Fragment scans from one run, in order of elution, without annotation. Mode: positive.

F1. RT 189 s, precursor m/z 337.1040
1. 337.102:100
2. 284.983:8
3. 278.018:8
4. 276.953:11
5. 259.917:8
6. 257.003:8
7. 236.007:10
8. 175.068:14
9. 174.934:9
10. 174.054:10
11. 165.007:9
12. 159.108:8
13. 133.084:10
14. 109.015:11

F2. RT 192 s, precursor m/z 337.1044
1. 337.105:100
2. 335.159:11
3. 318.131:12
4. 311.909:10
5. 290.151:11
6. 277.092:14
7. 273.017:14
8. 235.043:8
9. 223.041:13
10. 211.989:11
11. 175.021:9
12. 130.084:11
13. 121.065:8
14. 83.022:12

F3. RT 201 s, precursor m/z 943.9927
1. 943.996:100
2. 839.051:9
3. 826.907:10
4. 822.893:9
5. 796.040:10
6. 732.814:13
7. 713.756:14
8. 664.091:12
9. 645.726:14
10. 550.920:10
11. 498.914:8
12. 476.969:10
13. 418.844:12
14. 411.134:13

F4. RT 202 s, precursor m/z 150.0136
1. 150.014:100
2. 141.951:9
3. 133.000:10
4. 131.930:10
5. 128.015:10
6. 126.972:13
7. 122.021:12
8. 80.995:12

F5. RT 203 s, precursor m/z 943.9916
1. 943.985:100
2. 840.844:8
3. 789.845:14
4. 786.916:7
5. 606.942:10
6. 599.918:6
7. 592.852:8
8. 592.671:7
9. 504.836:6
10. 384.076:7
11. 382.073:7
12. 340.107:8
13. 204.088:7
14. 137.063:9

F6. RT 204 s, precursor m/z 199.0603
1. 199.058:62
2. 188.107:9
3. 181.052:28
4. 176.973:12
5. 174.971:12
6. 173.076:15
7. 167.037:20
8. 159.140:10
9. 156.069:9
10. 155.071:70
11. 140.045:100
12. 128.950:10
13. 123.045:17
14. 95.051:28

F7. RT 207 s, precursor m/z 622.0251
1. 622.023:100
2. 618.779:9
3. 540.001:10
4. 507.218:7
5. 475.993:10
6. 424.013:6
7. 412.121:7
8. 411.983:6
9. 404.948:7
10. 394.987:7
11. 390.914:8
12. 381.022:7
13. 353.949:12
14. 115.083:7

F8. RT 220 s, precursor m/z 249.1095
1. 249.111:100
2. 233.115:7
3. 233.086:9
4. 220.100:11
5. 219.985:13
6. 209.069:6
7. 208.100:5
8. 208.035:7
9. 206.084:8
10. 197.050:5
11. 190.125:6
12. 187.086:5
13. 139.004:6
14. 130.066:35

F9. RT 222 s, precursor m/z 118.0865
1. 118.086:100
2. 117.061:5
3. 117.000:10

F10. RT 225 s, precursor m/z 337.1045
1. 337.105:100
2. 335.184:11
3. 317.153:11
4. 312.100:18
5. 311.960:11
6. 295.048:10
7. 283.173:10
8. 278.144:11
9. 273.181:12
10. 255.172:10
11. 242.074:12
12. 241.165:11
13. 158.963:12
14. 131.068:11

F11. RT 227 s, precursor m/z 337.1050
1. 337.106:100
2. 317.157:8
3. 313.081:7
4. 292.962:7
5. 279.169:8
6. 258.883:6
7. 255.125:6
8. 253.097:7
9. 235.049:6
10. 184.096:8
11. 177.023:8
12. 165.064:9
13. 118.081:7
14. 90.980:13

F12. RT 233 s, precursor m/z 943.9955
1. 944.005:100
2. 928.952:9
3. 832.768:9
4. 832.399:11
5. 723.926:8
6. 708.083:8
7. 613.932:11
8. 548.060:9
9. 503.064:10
10. 490.184:10
11. 483.983:8
12. 433.950:13
13. 135.001:8
14. 83.020:11

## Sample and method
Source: Mus musculus
Instrument: Bruker impact HD (Q-TOF)
Material: urine
Time: embryonic day 17.5
Data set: Maternal and fetal metabolites during MIA (mouse) Streptomycin/control E17.5
